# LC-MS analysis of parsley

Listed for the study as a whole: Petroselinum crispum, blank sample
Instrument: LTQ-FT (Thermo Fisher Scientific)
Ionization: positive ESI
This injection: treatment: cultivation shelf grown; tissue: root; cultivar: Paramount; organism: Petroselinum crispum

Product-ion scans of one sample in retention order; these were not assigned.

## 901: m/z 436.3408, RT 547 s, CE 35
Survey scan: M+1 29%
mz_values <- c(391.0641, 390.4032, 149.0428)
intensity_values <- c(10000, 970, 316)

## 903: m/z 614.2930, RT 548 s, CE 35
mz_values <- c(596.6599, 595.9559, 588.0200, 572.7732, 568.1834, 567.5185, 541.6642, 538.8897, 494.8410, 444.9222, 435.1379, 411.3795, 307.1255, 294.7921)
intensity_values <- c(5562, 10000, 5195, 1577, 1453, 7612, 6528, 2073, 2903, 3748, 3311, 6743, 6646, 4048)

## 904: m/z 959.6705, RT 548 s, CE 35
mz_values <- c(941.6411, 916.5206, 908.0473, 517.5223)
intensity_values <- c(9526, 7231, 10000, 3633)

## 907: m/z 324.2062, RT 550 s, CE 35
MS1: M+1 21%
mz_values <- c(269.1707, 268.2024, 213.1284)
intensity_values <- c(10000, 5151, 331)

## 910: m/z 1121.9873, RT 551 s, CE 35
mz_values <- c(1087.6898, 1078.4799, 991.2133, 990.2500, 891.0988, 890.0710, 879.0902, 878.1300, 790.0294, 778.0612, 766.0371, 746.0104, 678.0158)
intensity_values <- c(501, 318, 1493, 10000, 687, 2578, 393, 1902, 1153, 912, 813, 431, 570)

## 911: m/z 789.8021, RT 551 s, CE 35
mz_values <- c(766.5838, 762.9199, 666.3446, 664.7441, 629.9627)
intensity_values <- c(6094, 3828, 3311, 2213, 10000)

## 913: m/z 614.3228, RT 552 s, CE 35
mz_values <- c(612.1429, 609.8348, 607.0082, 600.4836, 596.7136, 596.0988, 590.4548, 586.0088, 584.8066, 580.3967, 577.9282, 575.8108, 573.0747, 568.0750, 469.1913, 419.9829, 292.0955)
intensity_values <- c(7207, 1558, 1638, 2771, 4944, 10000, 4902, 2212, 2534, 6504, 2130, 2349, 3162, 5112, 2598, 2007, 1711)

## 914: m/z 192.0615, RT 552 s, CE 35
mz_values <- c(179.9905, 176.9052, 173.9532, 171.1889, 168.8933, 163.9652, 161.0178, 156.1633, 151.0045, 149.8256, 146.9698, 146.0382, 121.0059, 119.0588, 109.0853, 104.8508)
intensity_values <- c(3025, 2705, 4807, 2908, 1027, 4358, 318, 2245, 10000, 1642, 1350, 597, 325, 1118, 760, 346)

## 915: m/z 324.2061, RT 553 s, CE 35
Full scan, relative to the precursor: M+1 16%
mz_values <- c(307.0735, 269.1711, 268.1686, 212.1208)
intensity_values <- c(315, 10000, 9766, 453)

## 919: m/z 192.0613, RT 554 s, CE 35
mz_values <- c(183.1124, 180.2012, 176.9754, 173.9230, 171.1753, 168.9633, 164.0445, 156.0810, 151.1031, 149.1447, 148.0567, 147.0244, 145.9895, 135.9512, 119.0723)
intensity_values <- c(309, 6104, 2603, 4724, 3311, 808, 5845, 5952, 10000, 519, 1520, 310, 1719, 1401, 1259)

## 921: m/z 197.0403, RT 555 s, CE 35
mz_values <- c(179.0101, 175.8714, 169.0375, 156.0501, 155.1801, 151.0132, 140.9767, 139.1060, 105.0731)
intensity_values <- c(1815, 926, 424, 2369, 445, 10000, 559, 847, 668)

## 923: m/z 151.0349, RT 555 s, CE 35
mz_values <- c(127.9186, 109.9192)
intensity_values <- c(588, 10000)

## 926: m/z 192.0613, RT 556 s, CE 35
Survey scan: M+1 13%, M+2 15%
mz_values <- c(180.1319, 176.9887, 175.0325, 173.9194, 169.0173, 164.1360, 156.1107, 150.9316, 147.9974, 135.9293, 118.9994)
intensity_values <- c(1455, 1559, 327, 3757, 1238, 3623, 7651, 10000, 839, 1136, 899)

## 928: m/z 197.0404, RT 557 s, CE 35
mz_values <- c(194.1801, 181.9974, 180.0079, 178.9898, 176.2231, 174.0085, 170.0256, 169.0063, 167.1203, 161.1674, 156.0277, 153.8797, 153.0518, 150.9826, 141.0633, 139.0241, 135.0478, 123.0922, 119.0366, 105.1209, 94.9425)
intensity_values <- c(314, 560, 321, 2448, 2261, 956, 380, 1903, 1023, 792, 7539, 578, 2025, 10000, 896, 1064, 388, 331, 541, 735, 587)

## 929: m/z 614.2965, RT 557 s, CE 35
mz_values <- c(605.2719, 586.6878, 585.7791, 585.0362, 584.3558, 568.9291, 567.9025, 557.1442, 501.2949, 499.9296, 385.9155)
intensity_values <- c(775, 451, 1488, 3931, 1389, 1666, 10000, 420, 388, 528, 531)

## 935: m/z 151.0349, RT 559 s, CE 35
mz_values <- c(127.9326, 109.9001)
intensity_values <- c(563, 10000)

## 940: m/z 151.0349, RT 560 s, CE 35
mz_values <- c(127.9260, 109.9217)
intensity_values <- c(587, 10000)

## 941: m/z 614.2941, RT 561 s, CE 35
mz_values <- c(586.8735, 585.6703, 585.0512, 584.2036, 568.9450, 567.8814, 500.0267)
intensity_values <- c(336, 2927, 1927, 1193, 1667, 10000, 378)

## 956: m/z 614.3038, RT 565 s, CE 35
mz_values <- c(586.5417, 585.6099, 584.9372, 584.0317, 569.0121, 567.9457)
intensity_values <- c(376, 2542, 2659, 335, 887, 10000)

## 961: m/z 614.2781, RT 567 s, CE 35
mz_values <- c(585.4294, 584.5295, 583.8770, 568.9222, 567.8931)
intensity_values <- c(4033, 353, 536, 422, 10000)

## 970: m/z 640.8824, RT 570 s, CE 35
mz_values <- c(526.9934, 526.0156, 524.9806, 413.1242, 412.0467, 411.0133)
intensity_values <- c(10000, 7397, 2812, 610, 517, 445)

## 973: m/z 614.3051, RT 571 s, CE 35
mz_values <- c(585.2734, 584.1154, 567.8722)
intensity_values <- c(4673, 461, 10000)

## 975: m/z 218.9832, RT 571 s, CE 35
mz_values <- c(200.8384)
intensity_values <- c(10000)

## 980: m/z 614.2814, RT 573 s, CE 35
mz_values <- c(585.3329, 584.4927, 567.8865)
intensity_values <- c(4797, 629, 10000)

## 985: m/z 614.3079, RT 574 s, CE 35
mz_values <- c(585.2578, 584.1664, 568.9009, 567.9178)
intensity_values <- c(4414, 673, 300, 10000)

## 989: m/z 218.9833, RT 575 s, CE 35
mz_values <- c(200.8652)
intensity_values <- c(10000)

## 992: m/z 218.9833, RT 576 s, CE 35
mz_values <- c(200.9509)
intensity_values <- c(10000)

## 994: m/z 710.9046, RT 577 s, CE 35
mz_values <- c(701.2647, 684.0285, 683.1216, 672.9753, 665.0522, 655.7964, 654.9423, 638.3780, 637.1201, 620.8835, 615.1747, 610.7799, 605.0721, 596.9943, 595.9705, 594.9898, 542.0552, 505.7027, 481.4434, 413.0574)
intensity_values <- c(831, 1633, 669, 609, 1547, 578, 1947, 489, 1003, 757, 580, 445, 384, 10000, 6836, 1038, 594, 361, 336, 724)

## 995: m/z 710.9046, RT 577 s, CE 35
mz_values <- c(702.8818, 695.0708, 692.8477, 689.3226, 685.0301, 683.1964, 666.2847, 665.0410, 651.3203, 642.9643, 637.7800, 617.8861, 597.9952, 596.9828, 595.9520, 590.2383, 584.6220, 583.3029, 551.3983, 482.1167, 330.0386, 214.8401)
intensity_values <- c(631, 701, 634, 1647, 919, 1404, 914, 2798, 982, 1844, 1262, 504, 5112, 10000, 5020, 463, 405, 462, 2588, 855, 1455, 1229)

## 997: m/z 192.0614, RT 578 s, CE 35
mz_values <- c(175.1877, 164.0500, 163.0515, 151.1499, 148.0678, 135.9096, 122.1114, 114.0850, 108.1216, 84.1027)
intensity_values <- c(324, 10000, 662, 7334, 5039, 1965, 1137, 717, 900, 665)

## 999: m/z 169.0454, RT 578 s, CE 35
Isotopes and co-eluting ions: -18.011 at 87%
mz_values <- c(145.8676, 127.9990)
intensity_values <- c(771, 10000)

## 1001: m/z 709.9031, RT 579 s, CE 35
mz_values <- c(701.9774, 695.2643, 693.2384, 688.6548, 684.1354, 682.8092, 680.4292, 666.1111, 664.9475, 663.9454, 663.0278, 655.6133, 649.2147, 637.2969, 611.9748, 597.6719, 597.0384, 596.0916, 594.6213, 583.5364, 536.8741, 485.1088)
intensity_values <- c(864, 1776, 763, 906, 660, 831, 831, 602, 1541, 1517, 1287, 783, 690, 1083, 564, 677, 10000, 1163, 1169, 506, 541, 654)

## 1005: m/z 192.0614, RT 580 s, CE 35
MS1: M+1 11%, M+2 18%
mz_values <- c(173.9906, 168.9014, 166.1009, 163.9302, 151.1302, 147.9171, 105.9498)
intensity_values <- c(3875, 2510, 1108, 4763, 10000, 488, 2253)

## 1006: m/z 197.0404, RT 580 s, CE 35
mz_values <- c(191.9984, 182.1849, 173.9172, 168.9225, 155.9806, 155.1207, 152.9401, 151.9923, 151.0050)
intensity_values <- c(513, 311, 2710, 1174, 10000, 1671, 2507, 350, 1832)

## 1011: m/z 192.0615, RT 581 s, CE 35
mz_values <- c(188.9843, 185.9055, 169.0240, 164.0380, 150.9572, 147.0373, 133.8351, 84.0060)
intensity_values <- c(1565, 1334, 2473, 10000, 2140, 674, 1337, 511)

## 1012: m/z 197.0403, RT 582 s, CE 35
mz_values <- c(179.1169, 177.1855, 173.8795, 173.2124, 169.0386, 159.8471, 154.0181, 152.9638, 150.9432, 139.0850)
intensity_values <- c(1272, 1179, 4600, 497, 2532, 340, 1188, 2133, 10000, 1333)

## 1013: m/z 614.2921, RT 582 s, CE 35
mz_values <- c(586.5327, 585.2693, 584.1286, 568.9484, 567.8922, 566.7867)
intensity_values <- c(308, 5063, 485, 659, 10000, 453)

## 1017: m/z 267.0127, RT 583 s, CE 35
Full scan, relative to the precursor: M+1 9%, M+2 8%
mz_values <- c(243.6927, 225.8893)
intensity_values <- c(2091, 10000)

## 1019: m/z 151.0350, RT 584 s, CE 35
mz_values <- c(127.9115, 109.9077)
intensity_values <- c(556, 10000)

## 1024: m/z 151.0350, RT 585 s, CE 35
mz_values <- c(127.8962, 109.9234)
intensity_values <- c(601, 10000)

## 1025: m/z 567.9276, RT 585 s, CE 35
mz_values <- c(540.0146, 538.9510, 521.9842, 493.9195, 470.4727, 469.4453, 468.1215, 453.9784, 453.0611, 452.1453, 450.9564)
intensity_values <- c(795, 388, 429, 367, 3164, 1686, 430, 10000, 7520, 3486, 594)

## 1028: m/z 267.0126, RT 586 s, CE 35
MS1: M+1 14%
mz_values <- c(243.8758, 225.8889)
intensity_values <- c(1949, 10000)

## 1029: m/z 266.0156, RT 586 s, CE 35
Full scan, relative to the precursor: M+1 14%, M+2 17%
mz_values <- c(242.8759, 242.2343, 224.8170)
intensity_values <- c(1616, 750, 10000)

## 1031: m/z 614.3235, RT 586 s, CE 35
mz_values <- c(586.6554, 585.2447, 568.9310, 567.8396)
intensity_values <- c(432, 5962, 1033, 10000)

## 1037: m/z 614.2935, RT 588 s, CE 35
mz_values <- c(585.4069, 584.6532, 583.9988, 568.8925, 567.8593)
intensity_values <- c(4016, 940, 521, 880, 10000)

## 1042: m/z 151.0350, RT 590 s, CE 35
mz_values <- c(127.8949, 109.9108)
intensity_values <- c(600, 10000)

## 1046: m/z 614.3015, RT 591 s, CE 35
mz_values <- c(586.7368, 585.2647, 584.0363, 568.9949, 567.9103)
intensity_values <- c(457, 5684, 452, 1047, 10000)

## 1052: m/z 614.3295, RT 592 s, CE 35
mz_values <- c(586.4607, 585.6606, 584.9593, 583.8818, 568.9499, 567.9163)
intensity_values <- c(621, 2192, 2456, 422, 1245, 10000)

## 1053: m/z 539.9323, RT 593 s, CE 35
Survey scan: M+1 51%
mz_values <- c(511.9280, 510.8510, 493.9968, 493.0031, 426.0105, 425.0681)
intensity_values <- c(6641, 2942, 10000, 5601, 646, 819)

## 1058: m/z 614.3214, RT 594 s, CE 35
mz_values <- c(586.8305, 585.5906, 584.5110, 568.9206, 567.9161, 539.7708, 500.0207)
intensity_values <- c(371, 4138, 1768, 999, 10000, 371, 399)

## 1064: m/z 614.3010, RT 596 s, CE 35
mz_values <- c(586.5188, 585.1855, 568.8745, 567.9172, 539.9069)
intensity_values <- c(303, 5464, 958, 10000, 338)

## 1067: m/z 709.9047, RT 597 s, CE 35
mz_values <- c(683.0448, 681.7307, 665.0928, 664.1230, 636.0129, 609.6501, 598.0009, 597.0861, 595.9680, 586.9888, 566.0887, 528.1399, 483.2863, 452.0511, 329.0153, 315.6717)
intensity_values <- c(1923, 1608, 2224, 1122, 2063, 843, 470, 10000, 2681, 837, 3145, 384, 654, 1004, 1393, 570)

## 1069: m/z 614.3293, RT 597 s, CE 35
mz_values <- c(586.3871, 585.5685, 584.8085, 584.0082, 568.9018, 567.9128)
intensity_values <- c(867, 3328, 1858, 383, 1599, 10000)

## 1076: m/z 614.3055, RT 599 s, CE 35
mz_values <- c(586.5905, 585.3892, 584.4722, 568.8908, 567.8921, 540.0573)
intensity_values <- c(454, 3958, 1750, 1110, 10000, 373)

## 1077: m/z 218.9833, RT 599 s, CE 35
mz_values <- c(200.9678)
intensity_values <- c(10000)

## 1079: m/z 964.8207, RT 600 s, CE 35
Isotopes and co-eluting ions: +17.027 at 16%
mz_values <- c(946.4359, 941.5493, 933.6328, 908.7507, 898.8735, 870.4457, 869.4145, 851.8281, 851.0015, 850.0748, 754.7803, 729.1460, 641.8071, 640.8577, 639.7567, 612.1376, 608.7985, 582.8438, 579.1240, 537.6266)
intensity_values <- c(9126, 2559, 10000, 4402, 1555, 3076, 2979, 1993, 1993, 6045, 5356, 4363, 1445, 1555, 3665, 1335, 3083, 2651, 3279, 6772)

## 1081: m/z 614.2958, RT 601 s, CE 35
mz_values <- c(585.2964, 583.9044, 568.9460, 567.8970)
intensity_values <- c(5605, 347, 790, 10000)

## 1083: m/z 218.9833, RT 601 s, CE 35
mz_values <- c(200.8533)
intensity_values <- c(10000)

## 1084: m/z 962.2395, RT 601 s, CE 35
mz_values <- c(940.4156, 915.7468, 885.9480, 846.1621, 711.0543, 655.7086, 643.3619, 640.1849, 638.9542, 619.8083)
intensity_values <- c(2712, 3076, 1904, 3406, 3196, 3313, 2585, 10000, 2698, 2520)

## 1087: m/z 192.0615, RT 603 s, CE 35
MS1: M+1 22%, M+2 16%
mz_values <- c(189.2292, 187.1066, 183.1331, 173.9716, 171.8634, 171.2011, 164.1309, 161.1009, 151.0344, 148.0229, 147.1222, 145.8832, 136.1380, 119.0910, 71.0908)
intensity_values <- c(1272, 797, 1335, 751, 2954, 2479, 364, 453, 10000, 2371, 1337, 2137, 1875, 763, 889)

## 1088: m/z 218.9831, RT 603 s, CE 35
mz_values <- c(200.9014)
intensity_values <- c(10000)

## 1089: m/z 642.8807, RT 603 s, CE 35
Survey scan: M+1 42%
mz_values <- c(528.9522, 527.9542, 527.0081, 526.1445, 414.0192, 413.0746)
intensity_values <- c(7515, 10000, 5308, 2573, 349, 649)

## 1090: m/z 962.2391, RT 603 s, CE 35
mz_values <- c(941.8860, 911.4680, 849.3122, 798.7435, 771.2516, 642.5278, 639.3596)
intensity_values <- c(5249, 2473, 3774, 8452, 10000, 9443, 3074)
